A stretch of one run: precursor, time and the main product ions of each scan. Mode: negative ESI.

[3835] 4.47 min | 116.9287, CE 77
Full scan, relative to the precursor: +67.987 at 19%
strong [above 10% of base peak]: m/z 99.9262, 116.9288
weak [below 10%]: m/z 69.4285, 87.5805

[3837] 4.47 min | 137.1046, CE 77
strong [above 10% of base peak]: m/z 137.1047
weak [below 10%]: m/z 45.9445, 46.0016, 58.9774, 80.9090, 83.0616

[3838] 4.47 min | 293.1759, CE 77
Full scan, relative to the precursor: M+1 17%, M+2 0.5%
strong [above 10% of base peak]: m/z 220.1470, 221.1550, 236.1056
weak [below 10%]: m/z 71.0139, 113.8718, 192.1155, 193.1593, 212.0526, 274.8828, 293.1803

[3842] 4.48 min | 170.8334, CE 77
strong [above 10% of base peak]: m/z 154.0693, 170.8337

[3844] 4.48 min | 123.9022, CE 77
strong [above 10% of base peak]: m/z 41.0145, 46.3659, 48.2137, 51.6484, 57.7908, 59.2890, 123.9024

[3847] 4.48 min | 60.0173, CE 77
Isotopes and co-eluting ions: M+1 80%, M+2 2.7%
strong [above 10% of base peak]: m/z 60.0173
weak [below 10%]: m/z 59.9854

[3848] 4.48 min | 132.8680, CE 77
strong [above 10% of base peak]: m/z 132.8681
weak [below 10%]: m/z 40.3810, 42.0746, 62.2186, 65.0148, 91.3014, 110.6430

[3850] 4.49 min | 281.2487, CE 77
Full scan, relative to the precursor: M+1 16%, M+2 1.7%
strong [above 10% of base peak]: m/z 281.2487
weak [below 10%]: m/z 68.7956

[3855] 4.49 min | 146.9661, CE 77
strong [above 10% of base peak]: m/z 61.9885
weak [below 10%]: m/z 45.9935, 71.0506

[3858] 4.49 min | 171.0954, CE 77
strong [above 10% of base peak]: m/z 73.0222, 122.0715, 154.0692

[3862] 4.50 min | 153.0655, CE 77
strong [above 10% of base peak]: m/z 53.0044, 58.4472

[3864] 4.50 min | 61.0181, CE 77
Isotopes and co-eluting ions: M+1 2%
strong [above 10% of base peak]: m/z 61.0181

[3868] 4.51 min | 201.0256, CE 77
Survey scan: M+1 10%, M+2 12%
strong [above 10% of base peak]: m/z 59.0140
weak [below 10%]: m/z 58.4997, 78.1579, 88.0510, 106.3813, 134.6722, 196.2312

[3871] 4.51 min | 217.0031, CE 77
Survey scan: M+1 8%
strong [above 10% of base peak]: m/z 59.0139, 62.8850, 64.8056, 65.4953, 90.3253, 165.3102, 174.9926

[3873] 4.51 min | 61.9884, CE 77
strong [above 10% of base peak]: m/z 61.9885
weak [below 10%]: m/z 45.9936

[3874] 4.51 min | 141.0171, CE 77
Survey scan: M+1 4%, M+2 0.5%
strong [above 10% of base peak]: m/z 59.0139

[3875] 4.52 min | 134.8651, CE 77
strong [above 10% of base peak]: m/z 134.8656
weak [below 10%]: m/z 40.7457, 46.0824, 56.3835, 57.6280, 61.7989, 99.9256

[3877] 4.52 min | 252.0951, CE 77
strong [above 10% of base peak]: m/z 78.0601, 113.9495, 153.0664, 170.0921

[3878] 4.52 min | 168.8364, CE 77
strong [above 10% of base peak]: m/z 48.9572, 72.0094, 81.9401, 131.8769, 152.0632, 164.1331, 168.8369

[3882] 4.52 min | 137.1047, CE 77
strong [above 10% of base peak]: m/z 137.1048
weak [below 10%]: m/z 68.9059

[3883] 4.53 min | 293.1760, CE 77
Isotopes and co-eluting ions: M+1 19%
strong [above 10% of base peak]: m/z 192.1165, 220.1471, 221.1547, 236.1055
weak [below 10%]: m/z 71.0143, 85.0455, 96.9599, 126.9388, 144.0993, 196.0476, 218.0955, 274.8815, 293.1796

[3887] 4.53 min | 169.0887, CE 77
strong [above 10% of base peak]: m/z 59.9588, 60.0637, 152.0617

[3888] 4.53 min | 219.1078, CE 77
strong [above 10% of base peak]: m/z 57.9532, 137.1052, 194.7812

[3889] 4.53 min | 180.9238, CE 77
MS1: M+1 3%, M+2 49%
strong [above 10% of base peak]: m/z 43.4538, 43.7532, 77.5156, 83.0254, 89.3983, 111.8823, 137.7767

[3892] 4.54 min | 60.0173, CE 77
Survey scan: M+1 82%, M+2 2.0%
strong [above 10% of base peak]: m/z 60.0173

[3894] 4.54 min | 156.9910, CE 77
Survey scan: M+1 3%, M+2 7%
strong [above 10% of base peak]: m/z 59.0140, 112.9227

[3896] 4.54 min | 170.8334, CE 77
strong [above 10% of base peak]: m/z 67.8674, 154.0695, 157.5968, 170.8336

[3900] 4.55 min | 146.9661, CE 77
strong [above 10% of base peak]: m/z 61.9884
weak [below 10%]: m/z 45.9936, 71.0505

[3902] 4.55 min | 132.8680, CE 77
strong [above 10% of base peak]: m/z 132.8680
weak [below 10%]: m/z 44.0453, 54.0168, 82.9672, 119.0040

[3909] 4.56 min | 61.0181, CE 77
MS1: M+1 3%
strong [above 10% of base peak]: m/z 61.0182

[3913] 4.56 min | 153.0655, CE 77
strong [above 10% of base peak]: m/z 49.8773, 84.2964

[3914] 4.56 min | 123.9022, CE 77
strong [above 10% of base peak]: m/z 94.9667, 123.9022

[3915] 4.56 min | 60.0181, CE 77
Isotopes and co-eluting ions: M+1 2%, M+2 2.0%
strong [above 10% of base peak]: m/z 60.0173
weak [below 10%]: m/z 59.0141

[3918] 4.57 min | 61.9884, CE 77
strong [above 10% of base peak]: m/z 61.9885
weak [below 10%]: m/z 45.9935

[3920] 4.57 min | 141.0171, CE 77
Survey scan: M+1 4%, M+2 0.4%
strong [above 10% of base peak]: m/z 59.0139

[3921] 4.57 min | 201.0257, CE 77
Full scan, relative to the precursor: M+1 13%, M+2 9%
strong [above 10% of base peak]: m/z 59.0139
weak [below 10%]: m/z 67.8861, 70.8940, 102.8433, 178.3685

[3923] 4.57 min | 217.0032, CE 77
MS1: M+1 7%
strong [above 10% of base peak]: m/z 59.0139, 174.9931
weak [below 10%]: m/z 57.8800, 127.3259, 146.5209

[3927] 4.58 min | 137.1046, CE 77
strong [above 10% of base peak]: m/z 137.1048
weak [below 10%]: m/z 46.0016, 46.0526, 90.0959, 130.0900

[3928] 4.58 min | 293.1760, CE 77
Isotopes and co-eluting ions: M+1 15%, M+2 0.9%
strong [above 10% of base peak]: m/z 220.1473, 221.1551, 236.1056
weak [below 10%]: m/z 56.8899, 71.0140, 192.1162, 212.1113

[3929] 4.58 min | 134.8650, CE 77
strong [above 10% of base peak]: m/z 134.8656
weak [below 10%]: m/z 43.4462, 62.6254, 64.1707, 79.8641, 99.9261

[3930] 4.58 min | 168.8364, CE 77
strong [above 10% of base peak]: m/z 74.0960, 134.8638, 152.0623

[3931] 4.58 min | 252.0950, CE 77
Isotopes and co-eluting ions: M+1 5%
strong [above 10% of base peak]: m/z 100.0143, 100.0226, 153.0661, 170.0920

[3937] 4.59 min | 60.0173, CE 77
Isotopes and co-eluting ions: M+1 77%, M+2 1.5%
strong [above 10% of base peak]: m/z 60.0173

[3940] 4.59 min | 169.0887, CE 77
strong [above 10% of base peak]: m/z 44.8191, 74.6695, 91.6908, 152.0630, 156.3145, 169.0887

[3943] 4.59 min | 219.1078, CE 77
strong [above 10% of base peak]: m/z 60.9895, 97.8810, 137.1044, 213.1483

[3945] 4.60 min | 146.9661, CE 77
strong [above 10% of base peak]: m/z 61.9884
weak [below 10%]: m/z 45.9935, 71.0503

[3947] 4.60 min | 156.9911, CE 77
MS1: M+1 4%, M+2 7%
strong [above 10% of base peak]: m/z 59.0140, 84.9223

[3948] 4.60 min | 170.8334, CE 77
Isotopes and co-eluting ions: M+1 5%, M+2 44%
strong [above 10% of base peak]: m/z 73.0127, 144.9866, 145.0027, 154.0691, 170.8336

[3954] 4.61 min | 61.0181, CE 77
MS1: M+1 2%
strong [above 10% of base peak]: m/z 61.0182

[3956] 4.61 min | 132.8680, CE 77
strong [above 10% of base peak]: m/z 132.8681
weak [below 10%]: m/z 61.4159, 65.0148, 65.2322, 80.3285, 86.3394, 91.7530

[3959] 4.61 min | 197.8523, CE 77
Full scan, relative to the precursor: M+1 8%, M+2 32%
strong [above 10% of base peak]: m/z 55.7689, 61.9884, 71.9162, 124.9739, 135.5749, 151.6246

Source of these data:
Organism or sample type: Escherichia coli
Mass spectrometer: Thermo Orbitrap Exploris 240
Preparation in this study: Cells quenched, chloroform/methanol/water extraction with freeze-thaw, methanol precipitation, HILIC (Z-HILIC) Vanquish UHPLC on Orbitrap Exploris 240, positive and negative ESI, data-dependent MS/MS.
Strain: clinical isolate
Dose: 4x MIC
Material: bacterial cell pellet
Time: 4 h
Data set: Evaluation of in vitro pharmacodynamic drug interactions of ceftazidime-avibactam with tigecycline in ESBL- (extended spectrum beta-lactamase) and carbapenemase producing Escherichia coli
